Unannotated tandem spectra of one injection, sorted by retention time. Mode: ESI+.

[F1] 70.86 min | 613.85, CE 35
604.567=100
576.996=71
596.161=66
493.374=58
395.300=49
241.100=48
312.951=34
360.824=33
423.332=33
439.376=30

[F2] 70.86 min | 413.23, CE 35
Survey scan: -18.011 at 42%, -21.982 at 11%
395.395=100
299.264=59
341.302=26
404.071=23
339.113=23
297.300=23
283.196=19
227.082=18
325.378=17
249.072=16

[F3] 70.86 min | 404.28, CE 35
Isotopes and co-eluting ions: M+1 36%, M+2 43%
355.163=100
337.331=62
395.116=8
373.071=6
386.420=6
368.968=5
327.329=5
381.346=4
199.991=4
225.187=3

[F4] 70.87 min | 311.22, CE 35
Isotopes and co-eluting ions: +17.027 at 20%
293.269=100
275.257=21
253.140=6
267.267=4
195.201=3
225.182=3
155.035=2
276.773=2
233.121=2
213.251=2

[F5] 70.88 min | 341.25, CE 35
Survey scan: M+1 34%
323.247=100
149.007=2
299.255=2
231.245=2
135.082=2
147.098=2
304.720=2
160.982=2
283.180=2
280.938=1

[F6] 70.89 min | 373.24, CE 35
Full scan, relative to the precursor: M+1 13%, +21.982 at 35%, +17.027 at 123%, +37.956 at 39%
355.195=100
279.348=43
282.977=30
337.356=22
281.262=15
265.248=14
363.742=13
356.144=12
289.183=9
273.026=7

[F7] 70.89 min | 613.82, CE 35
596.499=100
603.493=71
525.103=66
595.460=56
582.406=48
443.486=43
279.915=39
251.994=30
394.270=27
590.532=27

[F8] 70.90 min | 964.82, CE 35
956.034=100
771.929=94
849.269=68

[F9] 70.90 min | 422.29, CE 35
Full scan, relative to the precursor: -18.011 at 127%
404.239=100
337.255=91
283.226=86
311.182=59
349.129=50
386.929=47
373.151=45
261.060=45
297.124=37
239.110=34

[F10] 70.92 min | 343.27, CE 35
325.222=100
307.122=2
247.180=1
276.344=1
185.167=1

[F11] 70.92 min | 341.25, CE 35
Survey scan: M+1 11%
323.340=100
299.208=5
159.158=4
161.185=4
245.132=3
124.065=3
147.050=3
163.042=3
243.250=3
227.240=2

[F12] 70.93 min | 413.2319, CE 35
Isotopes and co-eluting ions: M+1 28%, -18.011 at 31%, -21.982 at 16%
395.286=100
377.125=56
325.336=52
269.171=40
299.181=35
259.791=26
327.230=23
353.363=22
300.939=21
369.265=20

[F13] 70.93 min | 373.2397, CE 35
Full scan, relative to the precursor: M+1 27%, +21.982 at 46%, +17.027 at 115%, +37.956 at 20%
355.240=100
337.275=15
283.253=15
281.089=9
356.152=7
311.263=5
305.102=4
341.335=4
277.280=4
327.241=4

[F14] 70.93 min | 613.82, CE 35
572.612=100
575.936=86
432.079=85
474.902=66
553.598=64
500.562=52
596.844=46
568.531=45
549.866=44
383.410=43

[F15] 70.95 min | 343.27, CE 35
325.248=100
253.282=3
301.880=2
108.943=1
294.142=1
308.168=1
297.260=1
225.201=1

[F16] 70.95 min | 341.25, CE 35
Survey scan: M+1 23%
323.281=100
247.223=3
134.897=2
149.117=2
163.124=2
305.024=2
211.235=2
209.151=2
165.094=2
295.140=1

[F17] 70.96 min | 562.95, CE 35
544.156=100
545.212=65
487.595=58
531.025=31
527.151=26
462.978=25
427.154=24
483.004=24
473.160=23
528.340=23

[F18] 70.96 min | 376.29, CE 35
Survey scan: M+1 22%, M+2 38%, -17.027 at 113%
358.256=100
359.135=91
327.060=58
344.881=45
341.109=43
291.213=35
202.891=30
309.160=30
142.931=20
330.015=19

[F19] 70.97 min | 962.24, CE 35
563.032=100

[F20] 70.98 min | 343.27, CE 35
325.267=100
301.145=2
307.209=2
326.150=1
297.358=1
181.021=1
219.195=1
242.797=1
247.218=1

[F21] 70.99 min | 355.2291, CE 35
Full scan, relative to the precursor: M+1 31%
337.205=100
313.815=28
261.226=4
337.893=3
331.185=3
267.244=2
187.093=2
196.865=2
235.121=2
327.054=2

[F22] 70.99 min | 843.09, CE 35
822.929=100
824.771=69
823.747=35
695.517=31
762.103=29
375.216=29
806.892=26
769.287=23
502.497=18
770.532=16

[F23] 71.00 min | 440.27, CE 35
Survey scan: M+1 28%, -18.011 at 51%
422.088=100
209.024=22
386.912=16
400.972=15
366.089=14
346.157=12
340.127=12
323.311=12
372.286=12
409.759=11

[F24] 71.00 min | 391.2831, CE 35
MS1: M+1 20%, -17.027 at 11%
148.878=100
374.231=48
280.049=46
343.426=43
361.448=31
166.931=22
155.061=20
357.272=18
260.973=15
181.070=14

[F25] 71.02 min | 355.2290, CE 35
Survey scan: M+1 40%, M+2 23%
337.266=100
313.841=21
309.271=4
261.311=3
313.195=3
239.040=3
297.195=2
243.281=2
319.232=2
171.068=2

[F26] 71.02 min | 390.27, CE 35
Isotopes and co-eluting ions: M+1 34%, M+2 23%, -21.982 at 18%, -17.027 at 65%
341.299=100
355.234=22
372.961=20
359.007=15
371.974=11
323.297=4
349.035=4
300.170=2
204.102=2
312.836=2

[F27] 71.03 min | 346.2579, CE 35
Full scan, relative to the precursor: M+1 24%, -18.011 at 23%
328.386=100
275.285=48
310.976=40
329.194=39
293.199=34
211.087=21
315.077=17
254.841=17
239.093=15
223.039=14

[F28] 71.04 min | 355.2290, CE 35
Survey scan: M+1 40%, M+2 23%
339.325=100
321.343=10
338.676=9
315.091=4
213.177=3
315.934=3
245.257=2
205.161=2
157.096=2
273.220=2

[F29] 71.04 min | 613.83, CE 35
595.277=100
523.616=95
465.414=85
578.151=61
565.640=59
482.896=58
433.388=52
577.156=40
335.341=37
377.706=33

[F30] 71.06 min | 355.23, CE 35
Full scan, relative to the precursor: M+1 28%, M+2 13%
337.262=100
313.885=14
313.276=8
186.989=8
338.241=6
189.050=4
297.267=3
257.313=3
168.899=3
270.965=2

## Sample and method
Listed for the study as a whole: food metagenome, blank sample
MS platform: LTQ-FT (Thermo Fisher Scientific)
Sample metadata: organism: food metagenome; food: Lactic acid bacteria beverages
Data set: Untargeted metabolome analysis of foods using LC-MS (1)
